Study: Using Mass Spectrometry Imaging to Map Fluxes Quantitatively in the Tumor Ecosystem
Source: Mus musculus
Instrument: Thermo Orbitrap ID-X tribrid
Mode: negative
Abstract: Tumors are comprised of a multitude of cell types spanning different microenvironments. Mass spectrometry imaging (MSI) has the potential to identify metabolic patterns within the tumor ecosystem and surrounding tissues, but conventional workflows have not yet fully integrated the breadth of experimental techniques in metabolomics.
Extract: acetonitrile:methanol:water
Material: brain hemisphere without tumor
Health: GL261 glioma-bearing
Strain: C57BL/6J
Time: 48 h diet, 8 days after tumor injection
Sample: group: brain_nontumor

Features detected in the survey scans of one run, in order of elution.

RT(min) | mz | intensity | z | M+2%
3.84 | 100.986 | 3.8e3 | - | -
3.84 | 325.184 | 2.0e3 | - | -
3.84 | 144.975 | 1.9e3 | - | -
3.84 | 326.961 | 1.5e3 | - | -
3.87 | 145.014 | 1.5e4 | - | -
3.87 | 152.029 | 6.1e3 | - | -
3.87 | 345.023 | 4.2e3 | - | -
3.87 | 732.033 | 3.6e3 | - | -
3.87 | 717.021 | 2.5e3 | 3 | -
3.87 | 90.010 | 1.6e3 | - | -
3.90 | 717.689 | 2.1e4 | 3 | -
3.90 | 709.685 | 1.9e4 | - | -
3.90 | 718.361 | 1.7e4 | - | -
3.90 | 136.891 | 1.1e4 | - | -
3.90 | 707.674 | 8.6e3 | 3 | -
3.90 | 140.986 | 4.9e3 | - | -
3.90 | 710.019 | 4.8e3 | - | -
3.90 | 142.998 | 4.4e3 | - | -
3.90 | 631.796 | 4.4e3 | 2 | -
3.90 | 632.045 | 4.1e3 | - | -
3.90 | 468.239 | 1.8e3 | - | -
3.90 | 625.792 | 1.6e3 | - | -
3.90 | 188.093 | 1.5e3 | - | -
3.94 | 108.020 | 1.1e4 | - | -
3.94 | 135.894 | 7.6e3 | - | -
3.94 | 625.038 | 6.7e3 | 2 | -
3.94 | 78.743 | 3.8e3 | - | -
3.94 | 78.781 | 3.7e3 | - | -
3.94 | 78.706 | 3.5e3 | - | -
3.94 | 91.021 | 3.4e3 | - | -
3.94 | 708.650 | 2.5e3 | - | -
3.94 | 78.780 | 2.5e3 | - | -
3.94 | 137.891 | 2.3e3 | - | -
3.94 | 250.951 | 1.6e3 | - | -
3.94 | 727.036 | 1.5e3 | - | -
3.94 | 78.818 | 1.5e3 | - | -
3.94 | 833.380 | 1.5e3 | 1 | -
3.97 | 717.694 | 1.8e4 | 3 | -
3.97 | 707.679 | 8.5e3 | 3 | -
3.97 | 718.693 | 6.2e3 | - | -
3.97 | 78.743 | 6.0e3 | 1 | -
3.97 | 78.706 | 6.0e3 | - | -
3.97 | 625.291 | 5.6e3 | - | -
3.97 | 151.023 | 4.8e3 | - | -
3.97 | 719.025 | 2.6e3 | - | -
3.97 | 152.023 | 2.5e3 | - | -
3.97 | 717.350 | 2.4e3 | - | -
3.97 | 834.055 | 2.1e3 | - | -
4.00 | 342.567 | 1.1e4 | 2 | -
4.00 | 96.970 | 9.4e3 | - | -
4.00 | 132.900 | 6.5e3 | - | -
4.00 | 214.022 | 3.1e3 | - | -
4.03 | 132.868 | 7.5e3 | - | -
4.03 | 686.144 | 6.5e3 | 1 | -
4.03 | 116.072 | 4.4e3 | - | -
4.03 | 632.048 | 3.1e3 | - | -
4.03 | 196.065 | 1.8e3 | - | -
4.06 | 158.118 | 9.2e3 | - | -
4.06 | 178.072 | 8.7e3 | - | -
4.06 | 187.042 | 7.7e3 | - | -
4.06 | 125.900 | 7.3e3 | - | -
4.06 | 625.041 | 4.8e3 | 2 | -
4.06 | 152.994 | 4.1e3 | - | -
4.06 | 136.862 | 2.2e3 | - | -
4.06 | 187.003 | 2.2e3 | - | -
4.06 | 152.048 | 2.1e3 | - | -
4.09 | 134.893 | 3.2e4 | - | -
4.09 | 173.009 | 1.6e4 | - | -
4.09 | 131.091 | 1.3e4 | - | -
4.09 | 136.890 | 9.7e3 | - | -
4.09 | 173.495 | 9.5e3 | - | -
4.09 | 208.983 | 4.4e3 | - | -
4.09 | 470.189 | 4.4e3 | - | -
4.09 | 202.108 | 3.7e3 | - | -
4.09 | 105.018 | 3.5e3 | - | -
4.09 | 632.300 | 2.2e3 | - | -
4.09 | 478.162 | 2.0e3 | - | -
4.09 | 204.088 | 1.8e3 | - | -
4.09 | 178.064 | 1.7e3 | - | -
4.09 | 157.087 | 1.6e3 | - | -
4.12 | 126.905 | 2.6e4 | - | -
4.12 | 105.019 | 2.5e4 | - | -
4.12 | 98.967 | 1.1e4 | - | -
4.12 | 350.109 | 9.5e3 | 1 | -
4.12 | 506.166 | 6.9e3 | 1 | 28
4.12 | 621.294 | 4.7e3 | 2 | -
4.12 | 102.056 | 4.1e3 | - | -
4.12 | 160.098 | 3.9e3 | - | -
4.12 | 421.077 | 3.5e3 | - | -
4.12 | 121.051 | 3.4e3 | - | -
4.12 | 129.056 | 3.1e3 | - | -
4.12 | 143.108 | 2.5e3 | - | -
4.12 | 134.074 | 2.3e3 | - | -
4.12 | 829.400 | 2.0e3 | - | -
4.12 | 130.090 | 1.9e3 | - | -
4.12 | 126.031 | 1.8e3 | - | -
4.12 | 828.732 | 1.7e3 | - | -
4.15 | 78.959 | 2.9e4 | - | -
4.15 | 535.155 | 2.3e4 | 1 | -
4.15 | 132.900 | 1.4e4 | - | -
4.15 | 197.808 | 1.3e4 | - | -
4.15 | 99.926 | 1.1e4 | - | -
4.15 | 77.970 | 1.1e4 | - | -
4.15 | 87.009 | 9.9e3 | - | -
4.15 | 325.032 | 9.0e3 | 1 | 42
4.15 | 157.123 | 7.3e3 | - | -
4.15 | 819.388 | 5.1e3 | 3 | -
4.15 | 134.892 | 4.9e3 | - | -
4.15 | 289.055 | 4.7e3 | - | -
4.15 | 102.020 | 4.4e3 | - | -
4.15 | 624.790 | 4.3e3 | 2 | -
4.15 | 138.890 | 2.7e3 | - | -
4.15 | 179.056 | 2.7e3 | - | -
4.15 | 441.090 | 2.4e3 | - | -
4.15 | 114.020 | 2.2e3 | - | -
4.15 | 135.045 | 2.2e3 | - | -
4.15 | 241.217 | 2.0e3 | - | -
4.15 | 175.072 | 1.9e3 | - | -
4.15 | 227.165 | 1.9e3 | - | -
4.18 | 135.895 | 3.2e4 | - | -
4.18 | 147.030 | 1.8e4 | - | -
4.18 | 226.991 | 1.3e4 | - | -
4.18 | 229.000 | 1.3e4 | - | -
4.18 | 173.057 | 1.3e4 | - | -
4.18 | 149.045 | 1.2e4 | - | -
4.18 | 71.014 | 1.2e4 | - | -
4.18 | 614.535 | 1.1e4 | 2 | -
4.18 | 195.811 | 1.0e4 | - | -
4.18 | 137.892 | 9.7e3 | - | -
4.18 | 92.928 | 9.2e3 | - | -
4.18 | 173.496 | 8.6e3 | - | -
4.18 | 614.284 | 8.5e3 | 2 | -
4.18 | 572.132 | 8.4e3 | - | -
4.18 | 78.967 | 7.3e3 | - | -
4.18 | 140.986 | 7.0e3 | - | -
4.18 | 125.899 | 6.3e3 | - | -
4.18 | 119.035 | 5.3e3 | - | -
4.18 | 127.897 | 4.7e3 | - | -
4.18 | 330.069 | 4.6e3 | - | -
4.18 | 621.543 | 4.5e3 | 2 | -
4.18 | 449.026 | 3.8e3 | - | -
4.18 | 245.007 | 3.4e3 | - | -
4.18 | 99.020 | 3.1e3 | - | -
4.18 | 237.025 | 3.1e3 | - | -
4.18 | 156.946 | 2.9e3 | - | -
4.18 | 130.957 | 2.5e3 | - | -
4.18 | 160.061 | 2.4e3 | - | -
4.18 | 288.778 | 2.4e3 | - | -
4.18 | 593.108 | 2.4e3 | - | -
4.18 | 134.898 | 2.3e3 | - | -
4.18 | 267.094 | 2.1e3 | - | -
4.18 | 96.009 | 1.9e3 | - | -
4.18 | 527.004 | 1.9e3 | - | -
4.18 | 230.103 | 1.9e3 | - | -
4.18 | 514.139 | 1.6e3 | - | -
4.18 | 155.866 | 1.5e3 | - | -
4.18 | 185.082 | 1.5e3 | - | -
4.18 | 256.086 | 1.5e3 | - | -
4.21 | 397.080 | 6.1e3 | - | -
4.21 | 819.379 | 5.5e3 | 3 | -
4.21 | 820.056 | 4.1e3 | - | -
4.21 | 399.076 | 3.8e3 | - | -
4.21 | 101.061 | 3.3e3 | - | -
4.21 | 162.982 | 3.0e3 | - | -
4.21 | 829.064 | 2.8e3 | - | -
4.21 | 820.384 | 2.3e3 | - | -
4.21 | 112.012 | 1.9e3 | - | -
4.21 | 632.547 | 1.9e3 | - | -
4.21 | 91.030 | 1.8e3 | - | -
4.21 | 113.036 | 1.5e3 | - | -
4.24 | 173.009 | 3.0e4 | - | -
4.24 | 199.805 | 1.5e4 | - | -
4.24 | 135.028 | 8.6e3 | - | -
4.24 | 96.969 | 6.4e3 | - | -
4.24 | 134.866 | 5.9e3 | - | -
4.24 | 99.008 | 5.7e3 | - | -
4.24 | 136.863 | 5.5e3 | - | -
4.24 | 160.842 | 4.4e3 | - | -
4.24 | 162.839 | 4.3e3 | - | -
4.24 | 226.985 | 2.1e3 | - | -
4.24 | 171.832 | 1.8e3 | - | -
4.24 | 820.390 | 1.6e3 | - | -
4.27 | 142.999 | 3.3e4 | 1 | -
4.27 | 228.009 | 1.4e4 | - | -
4.27 | 187.098 | 6.3e3 | - | -
4.27 | 227.997 | 4.0e3 | - | -
4.27 | 167.837 | 3.8e3 | - | -
4.27 | 127.897 | 3.6e3 | - | -
4.27 | 314.906 | 3.4e3 | - | -
4.27 | 116.035 | 2.9e3 | - | -
4.27 | 259.130 | 2.8e3 | - | -
4.27 | 221.082 | 2.5e3 | - | -
4.27 | 153.868 | 2.5e3 | - | -
4.27 | 132.030 | 1.8e3 | - | -
4.27 | 614.033 | 1.7e3 | - | -
4.30 | 149.046 | 3.3e4 | 1 | -
4.30 | 111.009 | 2.4e4 | - | -
4.30 | 163.061 | 6.9e3 | - | -
4.30 | 286.912 | 5.9e3 | - | -
4.30 | 228.988 | 2.7e3 | - | -
4.30 | 187.025 | 2.3e3 | - | -
4.30 | 136.899 | 1.6e3 | - | -
4.30 | 119.947 | 1.5e3 | - | -
4.33 | 147.030 | 3.0e4 | - | -
4.33 | 98.967 | 2.0e4 | - | -
4.33 | 210.983 | 1.9e4 | - | -
4.33 | 94.925 | 1.6e4 | - | -
4.33 | 179.056 | 1.5e4 | - | -
4.33 | 199.038 | 1.3e4 | - | -
4.33 | 134.865 | 1.3e4 | - | -
4.33 | 239.004 | 9.3e3 | - | -
4.33 | 196.065 | 8.7e3 | - | -
4.33 | 187.061 | 8.1e3 | - | -
4.33 | 316.981 | 7.5e3 | - | -
4.33 | 228.989 | 7.3e3 | - | -
4.33 | 130.957 | 3.2e3 | - | -
4.33 | 621.297 | 2.7e3 | - | -
4.33 | 177.040 | 2.5e3 | - | -
4.33 | 161.009 | 2.1e3 | - | -
4.33 | 334.992 | 1.8e3 | - | -
4.36 | 327.057 | 2.6e4 | 1 | -
4.36 | 132.868 | 2.5e4 | - | -
4.36 | 92.928 | 2.4e4 | - | -
4.36 | 246.057 | 1.1e4 | - | -
4.36 | 75.009 | 1.0e4 | - | -
4.36 | 312.908 | 7.9e3 | - | -
4.36 | 201.035 | 7.8e3 | - | -
4.36 | 212.023 | 5.5e3 | - | -
4.36 | 124.988 | 5.3e3 | - | -
4.36 | 288.909 | 3.8e3 | - | -
4.36 | 169.834 | 3.6e3 | - | -
4.36 | 248.054 | 3.5e3 | - | -
4.36 | 205.083 | 3.2e3 | - | -
4.36 | 187.042 | 3.1e3 | - | -
4.36 | 174.012 | 3.1e3 | - | -
4.36 | 143.071 | 2.9e3 | - | -
4.36 | 223.029 | 2.8e3 | - | -
4.36 | 96.922 | 2.7e3 | - | -
4.36 | 238.008 | 2.5e3 | - | -
4.36 | 330.919 | 2.2e3 | - | -
4.36 | 108.902 | 2.2e3 | - | -
4.36 | 193.072 | 2.2e3 | - | -
4.36 | 225.026 | 2.0e3 | - | -
4.36 | 394.958 | 2.0e3 | - | -
4.36 | 211.931 | 1.8e3 | - | -
4.36 | 172.001 | 1.7e3 | - | -
4.36 | 308.995 | 1.7e3 | - | -
4.36 | 130.996 | 1.5e3 | - | -
4.39 | 76.969 | 2.3e4 | - | -
4.39 | 148.043 | 1.8e4 | - | -
4.39 | 210.932 | 1.6e4 | - | -
4.39 | 87.009 | 1.2e4 | - | -
4.39 | 305.081 | 3.9e3 | - | -
4.39 | 209.934 | 3.4e3 | - | -
4.39 | 209.067 | 2.5e3 | - | -
4.39 | 717.696 | 1.9e3 | - | -
4.43 | 96.969 | 2.1e4 | - | -
4.43 | 172.957 | 1.5e4 | - | -
4.43 | 134.047 | 7.6e3 | - | -
4.43 | 195.905 | 4.6e3 | - | -
4.43 | 189.040 | 4.3e3 | - | -
4.43 | 256.059 | 2.2e3 | - | -
4.43 | 258.075 | 1.8e3 | - | -
4.43 | 223.082 | 1.7e3 | - | -
4.43 | 136.040 | 1.6e3 | - | -
4.46 | 181.029 | 2.5e4 | - | -
4.46 | 101.024 | 1.6e4 | - | -
4.46 | 78.959 | 1.3e4 | - | -
4.46 | 209.030 | 1.2e4 | - | -
4.46 | 83.025 | 1.1e4 | - | -
4.46 | 211.039 | 5.4e3 | - | -
4.46 | 102.020 | 5.4e3 | - | -
4.46 | 92.022 | 5.1e3 | - | -
4.46 | 88.004 | 2.1e3 | - | -
4.46 | 476.839 | 1.5e3 | - | -
4.49 | 96.977 | 2.2e4 | - | -
4.49 | 272.883 | 8.5e3 | - | -
4.49 | 88.040 | 7.1e3 | - | -
4.49 | 371.083 | 4.6e3 | - | -
4.49 | 322.009 | 4.4e3 | - | -
4.49 | 361.007 | 4.0e3 | - | -
4.49 | 149.047 | 3.9e3 | - | -
4.49 | 149.045 | 3.5e3 | - | -
4.49 | 372.971 | 3.4e3 | - | -
4.49 | 150.039 | 3.2e3 | - | -
4.49 | 283.030 | 3.1e3 | - | -
4.49 | 254.010 | 3.1e3 | - | -
4.49 | 175.072 | 2.8e3 | - | -
4.49 | 340.070 | 2.5e3 | - | -
4.49 | 347.025 | 2.3e3 | - | -
4.49 | 354.960 | 1.6e3 | - | -
4.49 | 546.936 | 1.6e3 | - | -
4.52 | 112.988 | 2.3e4 | - | -
4.52 | 222.098 | 1.1e4 | - | -
4.52 | 93.019 | 4.5e3 | - | -
4.52 | 335.902 | 3.3e3 | - | -
4.52 | 148.033 | 2.9e3 | - | -
4.52 | 192.911 | 1.7e3 | - | -
4.52 | 610.788 | 1.7e3 | - | -
4.52 | 234.923 | 1.7e3 | - | -
4.52 | 611.544 | 1.6e3 | - | -
4.52 | 279.099 | 1.6e3 | - | -
4.52 | 303.233 | 1.5e3 | - | -
4.55 | 203.082 | 3.2e4 | - | -
4.55 | 242.078 | 2.2e4 | - | -
4.55 | 604.035 | 8.8e3 | - | -
4.55 | 194.940 | 6.3e3 | - | -
4.55 | 102.056 | 4.6e3 | - | -
4.55 | 111.020 | 4.1e3 | - | -
4.55 | 611.291 | 2.5e3 | - | -
4.55 | 175.061 | 1.7e3 | - | -
4.59 | 93.001 | 2.5e4 | - | -
4.59 | 252.066 | 1.7e4 | 1 | 5
4.59 | 77.970 | 9.4e3 | - | -
4.59 | 603.782 | 9.4e3 | 2 | -
4.59 | 190.036 | 8.8e3 | - | -
4.59 | 99.926 | 8.3e3 | - | -
4.59 | 157.123 | 7.1e3 | - | -
4.59 | 92.022 | 6.7e3 | - | -
4.59 | 805.382 | 6.1e3 | 3 | -
4.59 | 401.057 | 5.6e3 | - | -
4.59 | 100.986 | 5.6e3 | - | -
4.59 | 83.014 | 4.9e3 | - | -
4.59 | 170.997 | 3.6e3 | - | -
4.59 | 365.036 | 2.7e3 | - | -
4.59 | 216.099 | 2.0e3 | - | -
4.59 | 100.040 | 2.0e3 | - | -
4.59 | 350.860 | 1.8e3 | - | -
4.59 | 130.051 | 1.7e3 | - | -
4.62 | 75.962 | 1.7e4 | - | -
4.62 | 128.035 | 1.7e4 | - | -
4.62 | 236.005 | 1.3e4 | - | -
4.62 | 165.040 | 8.6e3 | - | -
4.62 | 383.047 | 8.5e3 | - | -
4.62 | 130.931 | 7.3e3 | - | -
4.62 | 270.812 | 5.5e3 | - | -
4.62 | 611.041 | 3.0e3 | - | -
4.62 | 328.964 | 2.4e3 | - | -
4.62 | 74.025 | 2.4e3 | - | -
4.62 | 815.060 | 2.3e3 | - | -
4.62 | 207.051 | 2.2e3 | - | -
4.62 | 275.935 | 2.0e3 | - | -
4.62 | 133.014 | 2.0e3 | - | -
4.62 | 105.044 | 2.0e3 | - | -
4.62 | 414.171 | 1.5e3 | - | -
4.65 | 152.996 | 1.1e4 | - | -
4.65 | 116.050 | 9.8e3 | - | -
4.65 | 225.065 | 8.4e3 | - | -
4.65 | 264.060 | 5.2e3 | - | -
4.65 | 142.066 | 4.6e3 | - | -
4.65 | 377.048 | 3.5e3 | - | -
4.65 | 253.031 | 3.4e3 | - | -
4.65 | 153.030 | 3.3e3 | - | -
4.65 | 116.934 | 3.1e3 | - | -
4.65 | 805.373 | 3.1e3 | - | -
4.65 | 604.535 | 2.9e3 | - | -
4.65 | 103.043 | 2.6e3 | - | -
4.65 | 446.168 | 2.6e3 | - | -
4.65 | 288.084 | 2.4e3 | - | -
4.65 | 189.077 | 2.0e3 | - | -
4.68 | 243.062 | 3.3e4 | 1 | -
4.68 | 111.020 | 1.1e4 | - | -
4.68 | 110.036 | 5.7e3 | - | -
4.68 | 109.041 | 3.0e3 | - | -
4.68 | 80.975 | 2.3e3 | - | -
4.68 | 415.876 | 1.7e3 | - | -
4.71 | 116.928 | 3.3e4 | - | -
4.71 | 130.931 | 7.8e3 | - | -
4.71 | 114.936 | 6.6e3 | - | -
4.71 | 75.009 | 6.5e3 | - | -
4.71 | 163.025 | 5.8e3 | - | -
4.71 | 155.947 | 5.4e3 | - | -
4.71 | 96.985 | 5.0e3 | - | -
4.71 | 121.029 | 4.9e3 | - | -
4.71 | 132.929 | 3.5e3 | - | -
4.71 | 87.003 | 3.3e3 | - | -
4.71 | 80.965 | 2.8e3 | - | -
4.71 | 806.051 | 2.8e3 | - | -
4.71 | 144.975 | 2.6e3 | - | -
4.71 | 78.919 | 1.8e3 | - | -
4.75 | 327.057 | 1.3e4 | 1 | -
4.75 | 123.045 | 6.6e3 | - | -
4.75 | 283.069 | 5.4e3 | - | -
4.75 | 239.004 | 5.3e3 | - | -
4.75 | 308.995 | 5.3e3 | - | -
4.75 | 376.118 | 3.4e3 | - | -
4.75 | 121.041 | 3.1e3 | - | -
4.75 | 334.992 | 2.6e3 | - | -
4.75 | 294.179 | 2.3e3 | - | -
4.75 | 205.072 | 2.0e3 | - | -
4.75 | 117.056 | 1.8e3 | - | -
4.75 | 283.078 | 1.6e3 | - | -
4.75 | 96.960 | 1.5e3 | - | -
4.75 | 234.923 | 1.5e3 | - | -
4.78 | 276.932 | 7.1e3 | - | -
4.78 | 316.981 | 6.7e3 | - | -
4.78 | 96.976 | 4.2e3 | - | -
4.78 | 116.071 | 3.7e3 | - | -
4.78 | 216.088 | 2.8e3 | - | -
4.78 | 382.996 | 2.2e3 | - | -
